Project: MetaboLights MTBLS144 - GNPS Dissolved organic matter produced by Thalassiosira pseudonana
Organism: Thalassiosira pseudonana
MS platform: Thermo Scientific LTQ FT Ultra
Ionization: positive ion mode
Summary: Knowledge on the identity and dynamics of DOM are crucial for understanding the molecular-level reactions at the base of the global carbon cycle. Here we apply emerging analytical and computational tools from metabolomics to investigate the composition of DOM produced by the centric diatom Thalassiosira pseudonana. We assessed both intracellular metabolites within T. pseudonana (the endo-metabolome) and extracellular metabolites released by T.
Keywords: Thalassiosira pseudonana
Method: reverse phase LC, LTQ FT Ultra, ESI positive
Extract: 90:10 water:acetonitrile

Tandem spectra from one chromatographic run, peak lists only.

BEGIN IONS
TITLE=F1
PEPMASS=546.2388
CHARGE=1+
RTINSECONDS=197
511.0103 49
504.9411 5
500.9438 10
499.8180 7
498.8195 8
492.9344 6
492.1667 5
478.0783 5
477.2809 6
466.0521 5
382.8200 8
382.2584 28
381.1616 12
365.1458 78
340.7739 5
334.8567 25
317.1865 12
286.9920 4
188.9876 100
170.9733 13
END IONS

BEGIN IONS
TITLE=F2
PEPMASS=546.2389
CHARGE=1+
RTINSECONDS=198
512.2454 4
510.9990 46
500.7230 10
499.7813 12
475.1708 7
382.6707 21
382.1654 25
381.2041 5
379.2246 4
365.0688 87
334.8000 33
317.0883 8
305.1241 4
298.8625 6
287.0402 7
256.7838 4
239.0097 5
189.0480 100
171.0882 9
END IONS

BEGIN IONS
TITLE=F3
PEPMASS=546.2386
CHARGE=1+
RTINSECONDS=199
515.0490 4
510.9751 55
508.9110 5
492.4642 11
473.9089 5
429.8037 5
382.8579 13
382.3208 27
381.4564 5
380.9159 5
365.0484 92
334.9835 25
317.0457 14
304.9278 5
298.8223 6
287.0361 6
188.9747 100
171.0709 18
END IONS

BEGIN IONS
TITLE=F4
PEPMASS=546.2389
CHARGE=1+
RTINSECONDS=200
511.0337 55
502.5320 4
501.2988 5
499.7867 5
499.0749 5
492.7786 8
492.1496 6
474.9115 8
381.7552 10
365.0070 100
335.1967 7
317.2023 10
256.8167 4
188.9339 95
171.0227 14
END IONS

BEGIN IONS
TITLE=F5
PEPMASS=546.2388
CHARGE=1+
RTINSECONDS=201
511.0113 60
499.8185 7
498.9497 8
492.6826 4
491.9798 4
474.9503 9
382.7426 28
382.0979 12
380.8898 10
364.9825 100
334.6907 27
317.0948 11
239.1373 5
189.0482 95
171.1101 15
END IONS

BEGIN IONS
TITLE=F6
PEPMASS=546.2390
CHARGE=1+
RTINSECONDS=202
512.2518 7
510.9761 37
510.3503 4
500.8083 12
500.0266 8
499.0761 4
492.3560 5
491.7180 7
475.1020 5
382.4617 52
380.4645 7
364.9799 100
334.8922 29
334.2519 7
316.8876 9
286.8791 5
221.1454 4
188.9408 90
171.0764 16
END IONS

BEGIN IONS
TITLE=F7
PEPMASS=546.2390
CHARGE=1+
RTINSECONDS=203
511.0374 67
510.2385 5
504.8238 5
500.9782 6
499.8198 18
498.9984 8
477.7299 5
474.9062 16
405.9134 4
382.7677 26
382.2176 31
364.9566 100
334.9433 25
334.1497 10
317.0551 11
304.8522 6
298.9960 7
287.1734 4
221.1988 6
188.9982 99
171.0804 12
END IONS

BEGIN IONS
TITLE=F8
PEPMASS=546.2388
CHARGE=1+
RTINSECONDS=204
510.8956 37
504.7588 5
500.7333 5
499.8770 8
499.0650 8
493.0956 9
492.3402 7
475.2481 5
474.7255 4
430.8828 5
414.7825 4
383.1577 5
382.4441 49
380.7203 7
364.9972 86
364.3873 5
347.3199 6
334.7381 25
316.9438 9
239.1246 6
188.9203 100
171.0908 23
END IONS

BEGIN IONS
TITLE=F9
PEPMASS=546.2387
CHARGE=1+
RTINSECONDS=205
511.0232 52
498.9004 7
492.5236 11
477.8358 4
474.9037 9
381.6636 25
365.1244 66
335.0684 12
334.4146 17
317.1429 8
304.7599 6
299.1506 4
287.1040 4
189.0403 100
171.0929 8
END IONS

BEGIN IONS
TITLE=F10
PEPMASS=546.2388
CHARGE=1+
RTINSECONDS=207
511.0197 54
504.6564 8
502.4188 4
499.9814 11
499.3341 8
493.0056 5
492.4117 6
491.8230 4
413.1612 4
382.7193 16
382.0904 31
365.0253 100
364.4246 6
334.9310 21
334.1583 17
317.1628 9
304.9173 6
239.1051 8
189.0025 98
171.0417 15
END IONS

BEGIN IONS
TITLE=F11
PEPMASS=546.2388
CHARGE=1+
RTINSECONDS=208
510.9380 66
500.8841 9
499.8923 10
491.9945 9
486.3902 5
477.7574 9
456.8485 5
382.7680 22
382.1880 34
365.0366 100
347.0844 4
334.6801 29
317.0794 9
238.9756 6
188.9287 100
171.1071 15
END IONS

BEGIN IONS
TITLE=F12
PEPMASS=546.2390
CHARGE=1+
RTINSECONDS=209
511.0383 45
504.9708 4
500.8406 9
499.7986 6
498.8406 5
448.0593 5
382.7125 31
382.1357 24
365.0927 87
334.8823 27
333.9217 6
317.0416 9
298.8504 6
221.1900 5
188.9808 100
171.1376 17
END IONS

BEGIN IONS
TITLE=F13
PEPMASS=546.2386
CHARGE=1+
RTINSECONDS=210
511.0502 51
504.7571 7
500.8382 9
499.9560 7
498.9436 13
492.6591 8
491.9948 4
491.1870 5
447.0928 5
382.7744 21
381.8139 25
380.9724 4
365.0122 100
334.8012 35
316.9808 8
304.6778 7
298.8364 6
256.9733 6
189.0432 88
170.9746 15
END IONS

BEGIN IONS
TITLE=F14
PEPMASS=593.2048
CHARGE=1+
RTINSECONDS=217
406.1475 11
405.0933 100
216.9850 33
END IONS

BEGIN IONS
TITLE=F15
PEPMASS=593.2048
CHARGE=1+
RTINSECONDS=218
406.2056 11
405.0376 100
217.1108 34
END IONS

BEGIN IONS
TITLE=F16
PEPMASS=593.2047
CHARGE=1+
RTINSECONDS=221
406.1061 18
405.0837 100
217.0016 39
END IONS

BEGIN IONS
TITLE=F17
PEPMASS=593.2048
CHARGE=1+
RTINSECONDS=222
406.0822 16
405.0754 100
217.0734 39
END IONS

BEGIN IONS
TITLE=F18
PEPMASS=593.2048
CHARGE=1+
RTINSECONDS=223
546.7146 6
406.0788 17
405.1295 100
217.0164 43
END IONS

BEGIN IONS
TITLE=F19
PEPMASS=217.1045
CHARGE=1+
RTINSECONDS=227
188.9336 9
188.0595 6
181.1328 11
179.9967 8
176.9516 16
175.9489 38
174.9167 100
173.9409 9
173.0019 14
172.0652 16
171.1023 22
170.0988 21
163.1895 6
157.1032 7
155.1321 8
END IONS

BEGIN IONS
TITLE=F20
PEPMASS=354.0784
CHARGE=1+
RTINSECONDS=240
278.9895 17
260.9897 5
224.9978 100
207.9602 22
177.0247 19
130.0308 10
END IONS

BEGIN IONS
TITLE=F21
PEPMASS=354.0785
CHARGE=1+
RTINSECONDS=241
278.9628 18
261.0034 4
224.9121 100
207.9425 24
177.0104 20
130.0546 12
END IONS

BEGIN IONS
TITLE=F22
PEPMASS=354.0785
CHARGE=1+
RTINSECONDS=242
278.9660 17
261.0005 4
224.9374 100
207.9313 24
177.0116 20
130.0782 11
END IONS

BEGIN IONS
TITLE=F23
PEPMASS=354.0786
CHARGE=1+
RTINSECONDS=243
278.9889 16
225.0099 100
207.9168 21
177.0111 17
130.0180 10
END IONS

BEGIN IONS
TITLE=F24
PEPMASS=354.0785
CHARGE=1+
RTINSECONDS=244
279.0279 16
224.9584 100
207.9041 23
177.0470 20
130.0763 9
END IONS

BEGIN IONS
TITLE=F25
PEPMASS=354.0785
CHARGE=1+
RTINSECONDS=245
278.9625 16
260.9288 4
225.0236 100
207.9850 21
177.0653 20
130.0577 10
END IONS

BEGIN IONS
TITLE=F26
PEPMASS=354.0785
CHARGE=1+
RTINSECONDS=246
278.9930 16
261.0068 4
225.0134 100
207.9524 22
177.0907 21
130.0539 11
END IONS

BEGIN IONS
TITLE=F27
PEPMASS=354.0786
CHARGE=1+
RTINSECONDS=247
278.9941 18
261.0044 4
224.9767 100
207.8889 22
177.0938 19
130.0705 10
END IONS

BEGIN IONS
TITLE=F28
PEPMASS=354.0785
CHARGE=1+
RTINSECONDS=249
279.0093 16
261.0506 4
224.9652 100
207.9010 23
177.0246 19
130.0864 11
END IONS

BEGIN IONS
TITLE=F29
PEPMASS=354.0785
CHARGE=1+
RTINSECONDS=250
278.9741 17
224.9846 100
207.8990 22
177.0355 18
130.0768 11
END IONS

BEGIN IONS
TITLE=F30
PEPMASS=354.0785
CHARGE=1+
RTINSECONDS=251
278.9902 16
260.9789 5
224.9965 100
207.9076 24
177.0437 20
130.0228 10
END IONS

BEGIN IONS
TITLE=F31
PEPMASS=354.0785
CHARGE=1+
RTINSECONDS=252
279.0371 16
225.0116 100
207.9565 21
177.0398 21
130.0296 11
END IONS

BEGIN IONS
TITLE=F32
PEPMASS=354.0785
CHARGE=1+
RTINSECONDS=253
278.9714 16
261.0625 4
225.0157 100
207.9533 22
177.0823 20
130.0157 11
END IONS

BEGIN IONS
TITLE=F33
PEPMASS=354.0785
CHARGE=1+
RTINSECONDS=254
278.9855 17
224.9789 100
207.8859 22
177.0063 20
130.0731 11
END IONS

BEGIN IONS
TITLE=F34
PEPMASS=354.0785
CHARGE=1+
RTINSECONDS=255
279.0247 18
260.9890 5
224.9760 100
207.8958 21
177.0022 20
130.0796 10
END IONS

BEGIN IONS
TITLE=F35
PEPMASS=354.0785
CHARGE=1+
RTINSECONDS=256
278.9614 17
260.9759 5
224.9759 100
207.9623 23
177.0315 19
130.0477 10
END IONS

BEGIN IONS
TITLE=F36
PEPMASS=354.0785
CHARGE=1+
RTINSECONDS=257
278.9330 17
224.9875 100
207.9366 23
177.0564 19
130.0497 11
END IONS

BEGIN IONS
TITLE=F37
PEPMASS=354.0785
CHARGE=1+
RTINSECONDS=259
279.0231 18
225.0301 100
207.9293 23
177.0436 21
130.0137 10
END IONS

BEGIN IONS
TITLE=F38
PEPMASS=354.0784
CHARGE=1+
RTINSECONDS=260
278.9627 19
260.9160 5
225.0078 100
207.9361 22
177.0356 21
130.0239 10
END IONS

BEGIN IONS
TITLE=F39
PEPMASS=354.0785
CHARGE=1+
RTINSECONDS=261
278.9585 18
261.0363 4
225.0077 100
207.9214 20
177.0858 21
130.0359 10
END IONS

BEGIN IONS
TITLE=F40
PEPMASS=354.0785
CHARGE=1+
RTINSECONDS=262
278.9968 18
225.0085 100
207.9030 22
177.0096 21
130.0337 11
END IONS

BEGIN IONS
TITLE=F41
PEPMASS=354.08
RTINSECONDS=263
278.9784 21
261.0974 4
224.9553 100
207.8594 27
176.9922 19
130.0608 10
END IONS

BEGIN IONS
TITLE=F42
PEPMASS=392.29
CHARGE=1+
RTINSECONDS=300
278.9255 20
166.9918 22
150.0043 7
149.0068 100
END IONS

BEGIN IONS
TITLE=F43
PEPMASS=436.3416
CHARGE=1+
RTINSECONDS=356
390.9952 100
390.4150 19
279.0214 4
149.0458 11
END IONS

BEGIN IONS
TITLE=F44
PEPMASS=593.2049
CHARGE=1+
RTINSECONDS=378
406.1397 15
404.9971 100
217.0058 41
END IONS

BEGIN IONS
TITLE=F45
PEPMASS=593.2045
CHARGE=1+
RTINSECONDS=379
406.1487 15
405.0749 100
217.0722 38
END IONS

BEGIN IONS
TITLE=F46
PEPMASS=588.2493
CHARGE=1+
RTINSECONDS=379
552.9617 47
542.7979 5
538.4771 4
382.8358 8
382.2965 10
376.7762 75
375.9497 8
365.2579 21
364.7365 29
359.0717 46
220.9156 8
189.0099 100
171.0529 18
END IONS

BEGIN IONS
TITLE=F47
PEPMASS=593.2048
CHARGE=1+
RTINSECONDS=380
406.0980 15
405.0528 100
217.0358 38
END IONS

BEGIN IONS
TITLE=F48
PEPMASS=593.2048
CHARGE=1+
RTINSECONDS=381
406.0428 19
405.0630 100
217.0728 35
END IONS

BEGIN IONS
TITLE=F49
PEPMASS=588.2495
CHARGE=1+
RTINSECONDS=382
553.1163 26
542.6810 7
533.7323 4
382.7688 4
382.0242 8
377.2420 10
365.0121 44
359.0111 34
239.1701 7
189.0456 100
171.0810 14
END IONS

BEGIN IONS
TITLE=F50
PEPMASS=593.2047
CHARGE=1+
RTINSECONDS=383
406.0204 14
405.1467 100
217.0410 41
END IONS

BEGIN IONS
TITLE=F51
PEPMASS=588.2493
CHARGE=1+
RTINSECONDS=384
552.8652 50
541.7957 9
540.8895 9
520.9268 5
382.3775 6
377.3024 6
376.7215 59
365.0070 40
364.4042 4
359.0176 43
298.9368 12
239.2116 7
220.9805 7
188.9565 100
171.0356 16
END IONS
